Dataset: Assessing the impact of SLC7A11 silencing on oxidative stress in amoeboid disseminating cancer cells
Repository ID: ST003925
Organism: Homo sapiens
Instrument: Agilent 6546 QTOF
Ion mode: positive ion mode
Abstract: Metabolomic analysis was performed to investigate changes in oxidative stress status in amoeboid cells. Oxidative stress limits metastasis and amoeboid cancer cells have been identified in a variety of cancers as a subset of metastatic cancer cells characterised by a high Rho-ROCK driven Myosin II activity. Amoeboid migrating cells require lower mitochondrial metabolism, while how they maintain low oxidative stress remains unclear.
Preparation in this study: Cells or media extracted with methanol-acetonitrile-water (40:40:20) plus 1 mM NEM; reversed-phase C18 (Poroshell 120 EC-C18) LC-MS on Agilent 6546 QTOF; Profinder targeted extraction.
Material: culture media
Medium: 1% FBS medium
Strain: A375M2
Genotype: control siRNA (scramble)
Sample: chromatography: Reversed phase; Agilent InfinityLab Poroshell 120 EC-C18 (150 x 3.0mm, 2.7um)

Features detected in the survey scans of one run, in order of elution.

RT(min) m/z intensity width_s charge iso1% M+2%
7.99 101.070 2.7e4 5 - - -
7.99 158.959 2.4e4 5 - - -
7.99 540.126 2.3e4 5 - - -
7.99 181.095 2.2e4 5 - - -
7.99 847.217 2.1e4 8 1 41 21
7.99 490.111 1.9e4 4 - - -
7.99 141.101 1.5e4 4 - - -
7.99 115.085 1.5e4 5 - - -
7.99 211.386 1.4e4 4 - - -
7.99 176.969 1.4e4 5 - - -
7.99 193.132 1.4e4 5 - - -
7.99 433.202 1.3e4 6 - - -
7.99 110.095 1.2e4 4 - - -
7.99 424.112 1.1e4 4 - - -
7.99 562.108 8.2e3 3 - - -
7.99 869.197 7.2e3 7 - - -
7.99 244.029 7.1e3 5 - - -
7.99 454.124 6.6e3 5 - - -
7.99 151.122 6.2e3 4 - - -
8.01 114.090 3.3e4 5 - - -
8.01 339.087 1.5e4 5 - - -
8.01 233.057 1.2e4 7 - - -
8.01 127.085 7.2e3 4 - - -
8.01 345.044 6.2e3 5 - - -
8.03 474.087 4.2e4 3 1 14 -
8.03 931.295 3.9e4 3 1 33 -
8.03 478.153 3.6e4 7 1 18 -
8.03 909.217 3.1e4 3 - - -
8.03 247.072 2.8e4 11 - - -
8.03 170.116 2.3e4 4 - - -
8.03 202.015 2.2e4 4 - - -
8.03 199.069 1.1e4 18 - - -
8.03 742.228 1.1e4 3 - - -
8.03 184.004 1.0e4 3 - - -
8.03 457.119 8.4e3 4 - - -
8.03 392.149 7.9e3 5 - - -
8.03 197.988 6.5e3 4 - - -
8.04 433.135 2.8e4 21 - - -
8.04 158.034 2.5e4 18 - - -
8.04 259.105 2.5e4 3 - - -
8.04 184.041 2.4e4 23 - - -
8.04 159.029 2.2e4 21 - - -
8.04 438.180 2.2e4 8 - - -
8.04 230.046 1.5e4 22 - - -
8.04 436.415 1.2e4 3 - - -
8.04 239.082 1.1e4 10 - - -
8.04 142.031 9.4e3 21 - - -
8.04 682.204 8.7e3 4 - - -
8.04 436.487 6.6e3 9 - - -
8.11 313.083 1.5e4 11 1 25 -
8.11 261.072 6.3e3 8 - - -
8.11 421.109 6.2e3 8 - - -
8.11 307.078 6.1e3 16 - - -
8.13 437.250 4.0e4 7 - - -
8.13 871.327 2.9e4 19 - - -
8.13 1306.902 2.2e4 18 1 49 19
8.13 160.021 1.5e4 20 - - -
8.13 440.140 1.5e4 18 - - -
8.13 1307.899 1.1e4 18 1 37 -
8.13 156.010 6.7e3 21 - - -
8.13 436.437 6.6e3 10 3 43 -
8.13 868.266 6.5e3 10 - - -
8.14 277.116 3.1e4 4 1 16 -
8.14 372.122 1.4e4 5 - - -
8.14 422.129 1.0e4 4 - - -
8.14 135.054 9.4e3 5 - - -
8.14 375.105 9.4e3 20 - - -
8.14 289.074 6.6e3 9 - - -
8.23 232.153 1.5e4 5 - - -
8.24 872.331 1.1e4 10 - - -
8.24 434.137 7.3e3 21 - - -
8.28 1523.968 2.6e4 18 2 110 -
8.29 306.096 4.9e4 20 - - -
8.29 870.269 3.9e4 19 - - -
8.29 1305.400 7.2e3 19 - - -
8.31 289.087 4.6e4 11 - - -
8.31 130.049 3.0e4 11 - - -
8.31 186.057 3.0e4 24 1 13 -
8.31 202.051 2.4e4 22 - - -
8.31 418.115 2.2e4 7 3 50 -
8.31 131.037 1.3e4 18 - - -
8.31 260.089 1.3e4 26 1 21 -
8.31 1309.404 9.2e3 17 1 31 -
8.31 289.069 9.0e3 21 - - -
8.31 262.076 7.5e3 21 - - -
8.31 304.093 7.2e3 21 - - -
8.31 148.063 6.8e3 11 - - -
8.31 437.110 6.7e3 4 - - -
8.31 372.105 6.4e3 19 - - -
8.33 909.217 2.9e4 6 1 36 22
8.33 1047.231 2.0e4 5 1 42 15
8.33 1288.391 1.8e4 5 1 28 28
8.33 1344.347 1.1e4 5 1 52 -
8.33 1482.362 1.0e4 5 1 62 40
8.33 1000.310 9.9e3 7 1 42 -
8.33 1289.395 9.6e3 7 1 38 -
8.33 418.471 9.1e3 9 3 57 -
8.33 1328.376 8.2e3 5 1 64 47
8.33 418.568 8.1e3 9 1 34 -
8.33 418.651 6.5e3 9 3 76 -
8.33 418.676 6.4e3 3 3 74 -
8.33 418.869 6.3e3 9 - - -
8.33 418.775 6.1e3 8 1 40 -
8.34 372.123 4.6e4 9 - - -
8.34 259.094 3.4e4 9 1 18 8
8.34 185.036 2.7e4 10 1 18 -
8.34 853.259 2.3e4 7 1 37 22
8.34 266.093 1.5e4 9 - - -
8.34 160.041 1.4e4 13 - - -
8.34 418.396 1.4e4 9 2 28 -
8.34 1085.178 1.3e4 6 1 34 -
8.34 129.065 1.1e4 11 - - -
8.34 139.031 1.1e4 8 - - -
8.34 418.421 9.7e3 9 1 34 -
8.34 418.494 8.2e3 10 3 63 -
8.34 1069.212 7.7e3 6 1 48 -
8.34 215.046 7.6e3 9 - - -
8.34 636.059 7.3e3 13 - - -
8.34 343.091 7.0e3 5 - - -
8.34 418.626 6.4e3 6 3 100 -
8.36 715.143 4.6e4 11 1 32 16
8.36 327.152 3.8e4 5 1 19 -
8.36 135.054 2.9e4 9 1 16 -
8.36 615.167 2.4e4 7 1 26 14
8.36 293.082 1.9e4 8 1 24 -
8.36 187.052 1.8e4 9 1 20 -
8.36 875.240 1.5e4 4 1 26 22
8.36 891.206 1.1e4 6 1 31 -
8.36 835.249 1.0e4 5 - - -
8.36 1029.220 1.0e4 5 - - -
8.36 141.047 8.3e3 12 - - -
8.36 418.520 8.3e3 10 3 68 -
8.38 650.048 4.3e4 13 1 21 11
8.38 261.128 4.3e4 6 1 15 -
8.38 173.079 2.9e4 7 1 13 -
8.38 418.370 2.3e4 9 1 25 -
8.38 632.037 1.5e4 6 - - -
8.38 456.075 1.4e4 6 - - -
8.38 197.988 1.2e4 18 - - -
8.38 281.097 1.1e4 5 - - -
8.38 281.076 9.7e3 5 - - -
8.38 457.119 8.1e3 20 - - -
8.38 291.132 7.2e3 5 - - -
8.38 737.122 7.2e3 5 - - -
8.38 547.169 7.1e3 9 - - -
8.38 1067.168 7.0e3 5 1 48 -
8.38 1051.201 6.9e3 5 - - -
8.39 587.161 1.5e4 5 - - -
8.39 100.111 1.1e4 10 - - -
8.39 462.091 8.4e3 6 - - -
8.41 229.153 3.2e4 6 1 18 -
8.41 297.139 2.6e4 6 1 16 -
8.41 275.158 1.2e4 6 - - -
8.41 188.090 1.1e4 6 - - -
8.41 144.100 1.0e4 8 - - -
8.41 142.085 8.1e3 6 - - -
8.41 687.994 7.1e3 23 - - -
8.41 215.137 6.5e3 6 - - -
8.43 103.053 2.8e4 17 - - -
8.43 195.110 1.2e4 16 - - -
8.43 379.194 1.0e4 6 - - -
8.43 859.263 7.2e3 4 - - -
8.43 1091.188 7.0e3 12 1 35 -
8.43 121.083 6.4e3 18 - - -
8.43 156.100 6.3e3 6 - - -
8.44 883.278 4.6e4 5 1 50 15
8.44 628.021 3.6e4 5 3 99 -
8.44 877.274 3.1e4 6 1 44 15
8.44 480.094 3.0e4 4 1 24 9
8.44 177.062 3.0e4 6 - - -
8.44 656.054 2.7e4 7 1 29 9
8.44 106.039 2.6e4 6 - - -
8.44 397.205 1.6e4 7 - - -
8.44 899.254 1.0e4 6 1 54 -
8.44 132.042 1.0e4 6 - - -
8.44 915.225 9.1e3 11 1 36 -
8.44 267.094 8.5e3 9 - - -
8.44 921.230 8.5e3 6 - - -
8.44 105.044 7.4e3 17 - - -
8.44 1097.188 7.0e3 6 1 60 -
8.44 108.054 6.9e3 7 - - -
8.44 250.070 6.7e3 5 - - -
8.46 277.113 4.4e4 6 1 16 -
8.46 480.101 2.0e4 12 - - -
8.46 905.260 1.9e4 5 1 45 -
8.46 306.188 1.6e4 6 - - -
8.46 290.100 1.4e4 6 1 25 -
8.46 635.348 1.3e4 6 3 104 -
8.46 169.132 1.2e4 15 - - -
8.46 125.539 1.1e4 6 - - -
8.46 155.080 1.1e4 16 - - -
8.46 119.035 1.0e4 6 - - -
8.46 832.015 1.0e4 7 - - -
8.46 178.070 7.8e3 7 - - -
8.46 183.147 7.4e3 9 - - -
8.46 255.132 7.0e3 6 - - -
8.46 582.331 6.7e3 4 - - -
8.46 486.106 6.7e3 7 1 45 -
8.46 640.079 6.3e3 7 1 55 -
8.46 107.048 6.3e3 14 - - -
